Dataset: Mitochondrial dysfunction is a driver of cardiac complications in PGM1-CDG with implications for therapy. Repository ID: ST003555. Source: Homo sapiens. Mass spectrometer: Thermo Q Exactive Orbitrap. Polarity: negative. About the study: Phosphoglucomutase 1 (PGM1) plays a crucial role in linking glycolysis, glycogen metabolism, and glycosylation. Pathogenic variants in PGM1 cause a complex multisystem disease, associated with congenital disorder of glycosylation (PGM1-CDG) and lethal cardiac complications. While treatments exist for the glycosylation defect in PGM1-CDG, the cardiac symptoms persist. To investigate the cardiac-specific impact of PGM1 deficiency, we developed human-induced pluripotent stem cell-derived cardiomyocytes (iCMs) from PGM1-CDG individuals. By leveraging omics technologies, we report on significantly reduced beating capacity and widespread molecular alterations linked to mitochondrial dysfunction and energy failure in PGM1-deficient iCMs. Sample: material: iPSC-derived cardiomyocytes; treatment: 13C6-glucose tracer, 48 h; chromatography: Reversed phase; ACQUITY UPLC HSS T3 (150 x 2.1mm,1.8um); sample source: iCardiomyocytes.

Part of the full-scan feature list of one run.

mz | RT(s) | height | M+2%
326.233 | 1575 | 1.3e7 | -
302.189 | 1575 | 5.5e5 | -
266.212 | 1576 | 5.7e6 | -
140.108 | 1576 | 2.5e6 | -
142.124 | 1576 | 5.5e6 | -
194.155 | 1576 | 1.0e6 | -
324.178 | 1576 | 1.0e6 | -
582.486 | 1576 | 4.9e5 | -
323.233 | 1577 | 3.1e6 | -
256.192 | 1577 | 2.3e6 | -
355.223 | 1577 | 9.1e5 | -
318.228 | 1577 | 8.4e5 | -
509.397 | 1577 | 5.4e5 | -
383.255 | 1578 | 5.2e6 | -
416.022 | 1578 | 2.6e6 | -
279.207 | 1578 | 1.6e6 | -
309.218 | 1578 | 1.4e6 | -
250.145 | 1578 | 1.4e6 | -
223.145 | 1578 | 8.6e5 | -
236.105 | 1579 | 1.7e6 | -
315.192 | 1579 | 1.1e6 | -
220.147 | 1579 | 6.9e5 | -
369.275 | 1579 | 6.5e5 | -
264.160 | 1579 | 7.7e5 | -
221.155 | 1580 | 1.3e6 | -
250.181 | 1580 | 1.3e6 | -
324.237 | 1580 | 5.7e5 | -
372.239 | 1581 | 1.7e6 | -
326.197 | 1582 | 1.7e6 | -
254.176 | 1582 | 4.3e6 | -
174.114 | 1582 | 7.0e5 | -
315.228 | 1583 | 8.7e5 | -
239.165 | 1583 | 8.2e5 | -
309.170 | 1583 | 5.5e5 | -
116.929 | 1583 | 9.3e6 | -
309.254 | 1584 | 5.6e5 | -
312.290 | 1585 | 8.4e6 | -
363.228 | 1585 | 9.2e5 | -
284.242 | 1585 | 7.0e5 | -
100.077 | 1586 | 8.4e5 | -
369.239 | 1586 | 3.7e6 | -
319.215 | 1586 | 1.0e6 | -
283.239 | 1587 | 4.0e6 | -
384.239 | 1587 | 6.5e5 | -
262.181 | 1589 | 1.3e6 | -
395.328 | 1589 | 1.3e6 | -
195.139 | 1589 | 8.8e5 | -
240.197 | 1589 | 7.3e5 | -
130.944 | 1589 | 1.7e7 | -
239.129 | 1589 | 4.4e6 | -
427.281 | 1589 | 9.4e5 | -
371.255 | 1591 | 1.4e6 | -
385.307 | 1591 | 1.1e6 | -
412.270 | 1591 | 7.1e5 | -
566.455 | 1591 | 6.8e5 | -
339.301 | 1591 | 8.3e6 | -
401.338 | 1591 | 1.3e6 | -
238.218 | 1591 | 7.5e5 | -
254.212 | 1591 | 6.1e5 | -
407.255 | 1591 | 5.5e5 | -
278.176 | 1592 | 2.6e6 | -
375.278 | 1592 | 1.2e6 | 27
198.114 | 1592 | 9.9e5 | -
183.187 | 1593 | 3.0e6 | -
227.176 | 1594 | 3.6e6 | -
181.171 | 1594 | 6.8e5 | -
305.163 | 1594 | 5.7e5 | -
342.228 | 1594 | 1.6e7 | -
269.187 | 1594 | 9.8e6 | -
199.145 | 1594 | 9.0e6 | -
329.208 | 1594 | 1.6e6 | -
496.339 | 1594 | 1.3e6 | -
234.150 | 1594 | 1.3e6 | -
509.360 | 1594 | 1.1e6 | -
340.212 | 1595 | 6.3e6 | -
154.088 | 1595 | 1.3e6 | -
316.168 | 1595 | 5.0e5 | -
318.183 | 1595 | 9.9e5 | -
216.160 | 1596 | 2.3e6 | -
236.166 | 1596 | 9.5e5 | -
325.201 | 1597 | 1.9e6 | -
236.129 | 1597 | 1.8e6 | -
241.192 | 1597 | 6.5e5 | -
366.228 | 1597 | 6.4e5 | -
702.517 | 1598 | 2.0e6 | -
320.222 | 1598 | 1.2e6 | -
256.228 | 1598 | 1.1e6 | -
697.538 | 1599 | 2.6e6 | 12
316.249 | 1599 | 2.2e6 | -
480.217 | 1599 | 9.4e5 | -
384.242 | 1599 | 8.0e5 | -
282.199 | 1599 | 5.3e5 | -
276.160 | 1599 | 1.0e7 | -
625.434 | 1599 | 5.0e5 | -
285.254 | 1599 | 4.7e5 | -
294.171 | 1600 | 2.2e6 | -
436.282 | 1600 | 6.1e5 | -
575.419 | 1601 | 2.5e6 | -
259.137 | 1601 | 9.8e5 | -
629.465 | 1601 | 7.7e5 | -
266.212 | 1602 | 7.4e6 | -
281.223 | 1602 | 5.4e6 | -
319.202 | 1602 | 5.6e5 | -
306.171 | 1603 | 7.6e5 | -
393.275 | 1603 | 6.5e5 | -
356.243 | 1604 | 7.9e5 | -
409.271 | 1605 | 9.3e5 | -
326.233 | 1605 | 1.0e7 | 3
266.212 | 1605 | 7.7e6 | -
300.218 | 1605 | 2.2e6 | -
373.270 | 1605 | 1.3e6 | -
340.248 | 1605 | 4.7e5 | -
327.228 | 1606 | 1.4e6 | -
317.200 | 1606 | 1.1e6 | -
380.244 | 1606 | 6.8e5 | -
508.376 | 1606 | 5.7e5 | -
281.223 | 1607 | 1.3e7 | -
306.207 | 1607 | 8.0e6 | -
169.012 | 1607 | 4.9e5 | -
212.166 | 1608 | 1.2e7 | -
312.290 | 1608 | 1.2e7 | -
298.202 | 1608 | 6.0e6 | -
256.192 | 1608 | 3.0e6 | -
128.108 | 1608 | 2.5e6 | -
384.242 | 1608 | 5.3e5 | -
342.300 | 1608 | 4.8e6 | -
260.186 | 1608 | 1.1e6 | -
302.189 | 1608 | 6.0e5 | -
358.223 | 1609 | 2.9e6 | -
168.103 | 1609 | 6.4e5 | -
374.218 | 1609 | 9.7e5 | -
257.187 | 1610 | 6.8e5 | -
423.323 | 1611 | 6.6e5 | -
313.213 | 1612 | 4.0e6 | -
200.166 | 1612 | 1.5e6 | -
373.234 | 1612 | 8.1e5 | -
347.233 | 1612 | 6.8e5 | -
227.165 | 1612 | 6.4e5 | -
493.365 | 1612 | 5.7e5 | -
311.234 | 1613 | 7.3e5 | -
326.252 | 1613 | 7.2e5 | -
115.077 | 1614 | 1.9e6 | -
301.205 | 1614 | 8.1e5 | -
453.370 | 1614 | 9.2e6 | -
116.929 | 1614 | 8.3e6 | -
325.249 | 1614 | 3.6e6 | -
396.295 | 1614 | 9.7e5 | -
393.348 | 1615 | 6.7e6 | 4
429.325 | 1615 | 5.9e5 | -
395.291 | 1616 | 4.4e6 | -
290.197 | 1616 | 2.9e6 | -
125.097 | 1616 | 1.3e6 | -
357.275 | 1616 | 1.2e6 | -
275.186 | 1617 | 1.7e6 | 15
337.285 | 1617 | 2.0e6 | -
397.307 | 1618 | 2.1e6 | -
258.207 | 1618 | 6.7e5 | -
265.181 | 1618 | 1.2e6 | -
367.245 | 1619 | 8.8e5 | -
666.470 | 1620 | 7.1e5 | -
467.186 | 1620 | 2.9e6 | -
716.533 | 1620 | 1.0e6 | -
650.475 | 1620 | 8.8e5 | -
578.418 | 1620 | 4.9e5 | -
735.527 | 1621 | 8.7e6 | 10
87.044 | 1621 | 5.3e6 | -
449.263 | 1621 | 4.5e6 | -
128.108 | 1621 | 2.6e6 | -
295.239 | 1621 | 1.2e6 | -
757.508 | 1621 | 1.1e6 | -
594.413 | 1621 | 7.7e5 | -
463.248 | 1621 | 6.6e5 | -
636.460 | 1621 | 8.7e5 | -
677.486 | 1622 | 1.7e6 | -
648.460 | 1622 | 5.5e5 | -
309.218 | 1622 | 4.3e6 | -
369.239 | 1622 | 2.9e6 | -
88.049 | 1622 | 1.1e6 | -
717.516 | 1622 | 9.7e5 | -
332.270 | 1622 | 9.5e5 | -
367.242 | 1622 | 5.1e5 | -
280.179 | 1622 | 5.1e5 | -
315.228 | 1623 | 1.5e6 | -
439.354 | 1623 | 9.1e5 | -
212.072 | 1623 | 8.1e5 | -
413.302 | 1624 | 3.3e6 | -
293.187 | 1624 | 1.8e6 | -
249.149 | 1624 | 4.7e5 | -
355.223 | 1625 | 9.4e5 | -
367.273 | 1625 | 9.2e5 | -
663.470 | 1625 | 6.6e5 | -
157.123 | 1625 | 1.1e7 | -
295.202 | 1625 | 5.3e6 | -
220.134 | 1625 | 8.7e5 | -
245.187 | 1626 | 7.1e6 | -
480.345 | 1626 | 2.2e6 | -
305.208 | 1626 | 2.1e6 | -
263.213 | 1626 | 2.0e6 | -
395.328 | 1626 | 5.5e5 | -
285.218 | 1627 | 8.1e5 | -
169.087 | 1628 | 9.9e5 | -
394.260 | 1628 | 7.6e5 | -
399.286 | 1629 | 1.5e6 | -
278.176 | 1629 | 8.0e6 | -
237.137 | 1629 | 2.2e6 | -
366.301 | 1630 | 1.1e6 | -
212.202 | 1630 | 7.9e5 | -
252.197 | 1631 | 1.3e6 | -
385.226 | 1631 | 5.4e5 | -
349.249 | 1632 | 1.3e7 | 2
334.238 | 1632 | 7.2e6 | -
354.228 | 1632 | 5.1e6 | -
408.309 | 1632 | 2.6e6 | -
386.254 | 1632 | 1.9e6 | -
447.134 | 1632 | 1.8e6 | -
653.620 | 1632 | 1.6e6 | -
293.223 | 1632 | 1.0e6 | -
386.327 | 1632 | 8.8e5 | -
422.294 | 1632 | 6.7e5 | -
352.212 | 1632 | 6.3e5 | -
339.264 | 1632 | 5.6e5 | -
435.286 | 1633 | 2.9e6 | -
485.433 | 1633 | 7.4e5 | -
607.506 | 1633 | 5.3e5 | -
372.311 | 1633 | 4.9e5 | -
281.195 | 1633 | 3.5e6 | -
251.153 | 1634 | 2.8e6 | -
169.124 | 1634 | 1.1e6 | -
329.244 | 1636 | 3.8e6 | -
227.213 | 1636 | 1.1e6 | -
325.159 | 1636 | 7.9e5 | -
116.929 | 1636 | 8.7e6 | -
666.615 | 1636 | 1.4e6 | -
323.186 | 1636 | 1.4e6 | -
316.212 | 1636 | 1.2e6 | -
213.197 | 1636 | 6.7e5 | -
375.278 | 1637 | 3.5e6 | -
377.275 | 1637 | 9.7e5 | -
364.260 | 1637 | 7.7e5 | -
427.354 | 1637 | 5.4e5 | -
385.307 | 1638 | 1.1e6 | -
190.124 | 1638 | 6.8e5 | -
426.322 | 1638 | 6.1e5 | -
238.181 | 1639 | 1.2e6 | -
285.126 | 1639 | 8.5e5 | -
376.281 | 1639 | 7.4e5 | -
234.150 | 1640 | 9.1e5 | -
267.208 | 1640 | 5.1e5 | -
595.506 | 1640 | 4.7e5 | -
328.212 | 1641 | 4.9e6 | -
224.166 | 1641 | 5.9e6 | -
270.207 | 1641 | 5.6e6 | -
609.522 | 1641 | 1.6e6 | -
509.360 | 1642 | 2.6e6 | -
318.183 | 1642 | 2.1e6 | 33
252.160 | 1642 | 1.9e6 | -
339.301 | 1643 | 2.4e6 | -
330.228 | 1643 | 4.0e6 | -
283.110 | 1643 | 1.4e6 | -
258.207 | 1643 | 5.3e5 | -
271.211 | 1644 | 8.9e5 | -
495.344 | 1644 | 5.2e5 | -
513.392 | 1644 | 3.4e6 | -
570.486 | 1644 | 1.9e6 | -
329.208 | 1644 | 8.9e5 | -
396.323 | 1644 | 7.3e5 | -
499.376 | 1644 | 6.6e5 | -
501.391 | 1644 | 5.7e5 | -
299.233 | 1645 | 3.2e6 | -
126.129 | 1645 | 2.8e6 | -
389.301 | 1645 | 6.6e5 | -
461.360 | 1645 | 5.3e5 | -
336.217 | 1645 | 5.2e5 | -
312.179 | 1646 | 3.1e6 | -
510.364 | 1646 | 7.4e5 | -
494.397 | 1646 | 4.8e5 | -
394.332 | 1646 | 4.7e5 | -
314.197 | 1647 | 1.4e6 | -
326.164 | 1647 | 4.7e5 | -
362.280 | 1647 | 1.6e6 | -
328.249 | 1648 | 1.9e6 | -
511.376 | 1648 | 5.9e5 | -
315.265 | 1649 | 5.9e5 | -
290.176 | 1649 | 1.3e6 | -
226.181 | 1649 | 7.7e5 | -
393.275 | 1650 | 6.5e5 | -
314.233 | 1652 | 1.9e6 | -
337.285 | 1652 | 2.7e6 | -
193.123 | 1653 | 2.9e6 | -
254.212 | 1653 | 1.7e6 | -
206.155 | 1654 | 9.8e6 | -
277.144 | 1654 | 1.5e6 | -
300.218 | 1654 | 1.4e6 | -
338.289 | 1654 | 5.7e5 | -
348.217 | 1655 | 1.3e6 | -
410.255 | 1655 | 7.7e5 | -
313.249 | 1656 | 1.1e6 | -
297.218 | 1656 | 3.2e6 | -
292.192 | 1656 | 1.9e6 | -
381.275 | 1657 | 8.6e6 | -
343.259 | 1657 | 3.5e6 | -
268.228 | 1657 | 8.1e5 | -
293.187 | 1657 | 6.2e5 | -
87.045 | 1658 | 1.7e7 | -
341.244 | 1658 | 1.3e7 | -
281.223 | 1658 | 7.2e6 | -
317.200 | 1658 | 1.3e6 | -
287.222 | 1658 | 9.0e5 | -
315.228 | 1658 | 9.0e5 | -
323.270 | 1658 | 4.8e5 | -
362.244 | 1658 | 4.7e5 | -
508.376 | 1658 | 8.1e5 | -
277.181 | 1659 | 4.9e6 | 5
294.207 | 1659 | 1.6e6 | -
321.254 | 1659 | 1.3e6 | -
316.249 | 1660 | 1.7e6 | -
327.228 | 1660 | 1.1e6 | -
437.339 | 1660 | 1.4e6 | -
357.311 | 1660 | 7.0e5 | -
269.131 | 1661 | 1.1e6 | -
394.260 | 1662 | 2.6e6 | -
271.191 | 1662 | 5.0e5 | -
256.192 | 1662 | 4.7e5 | -
408.309 | 1663 | 9.2e5 | -
283.191 | 1664 | 6.5e5 | -
421.271 | 1664 | 5.3e5 | -
609.522 | 1664 | 4.7e5 | -
364.210 | 1664 | 1.9e6 | -
279.207 | 1664 | 1.0e6 | -
564.439 | 1664 | 7.7e5 | -
238.258 | 1664 | 6.9e5 | -
579.512 | 1664 | 5.5e5 | -
565.423 | 1665 | 1.8e6 | -
395.364 | 1665 | 4.9e5 | -
268.155 | 1666 | 5.0e5 | -
192.139 | 1666 | 7.1e6 | -
279.244 | 1666 | 1.4e6 | -
252.197 | 1667 | 4.3e6 | -
256.228 | 1667 | 1.3e6 | -
345.239 | 1667 | 4.8e5 | -
338.233 | 1667 | 5.5e6 | -
272.223 | 1667 | 3.8e6 | -
358.259 | 1667 | 2.8e6 | 13
172.134 | 1667 | 2.2e6 | -
337.249 | 1667 | 2.1e6 | -
409.343 | 1668 | 9.4e6 | 3
373.270 | 1668 | 6.5e5 | -
248.080 | 1669 | 1.6e6 | -
497.168 | 1670 | 1.5e6 | -
250.145 | 1670 | 9.3e5 | -
239.165 | 1670 | 5.6e5 | -
273.226 | 1670 | 5.7e5 | -
332.186 | 1671 | 1.1e6 | -
371.327 | 1671 | 6.7e5 | -
294.218 | 1671 | 5.5e5 | -
295.239 | 1671 | 1.0e6 | -
313.213 | 1672 | 9.7e5 | -
307.202 | 1672 | 6.0e5 | -
426.322 | 1672 | 5.3e5 | -
288.218 | 1673 | 7.2e5 | -
397.271 | 1673 | 8.4e5 | -
335.270 | 1675 | 8.6e5 | -
445.200 | 1676 | 6.9e5 | -
366.264 | 1677 | 5.4e5 | -
395.291 | 1677 | 3.0e6 | -
427.318 | 1677 | 8.7e5 | -
294.243 | 1677 | 7.5e5 | -
437.302 | 1678 | 1.1e6 | -
498.355 | 1678 | 9.8e5 | -
484.412 | 1678 | 7.8e5 | -
141.017 | 1679 | 1.7e7 | -
308.223 | 1680 | 2.6e6 | -
360.238 | 1680 | 7.8e5 | -
169.017 | 1681 | 1.2e6 | -
428.313 | 1681 | 9.0e5 | -
190.258 | 1681 | 1.2e6 | -
103.040 | 1682 | 6.1e6 | -
283.239 | 1682 | 2.9e6 | -
383.327 | 1682 | 8.8e5 | -
343.259 | 1682 | 4.9e6 | -
323.233 | 1682 | 3.5e6 | -
302.233 | 1683 | 5.5e5 | -
383.255 | 1683 | 2.2e6 | -
396.275 | 1683 | 1.6e6 | -
382.259 | 1683 | 7.9e5 | -
359.254 | 1684 | 2.3e6 | -
357.239 | 1684 | 1.5e6 | -
259.181 | 1684 | 9.2e5 | -
414.305 | 1685 | 6.2e5 | -
130.944 | 1685 | 1.7e7 | -
353.280 | 1685 | 2.1e6 | -
412.318 | 1685 | 4.8e5 | -
263.213 | 1686 | 5.7e6 | -
355.259 | 1686 | 2.9e6 | -
320.222 | 1686 | 1.4e6 | -
262.181 | 1686 | 1.0e6 | -
338.233 | 1686 | 7.4e6 | -
171.139 | 1686 | 5.4e6 | -
249.149 | 1686 | 1.8e6 | -
194.155 | 1686 | 5.2e5 | -
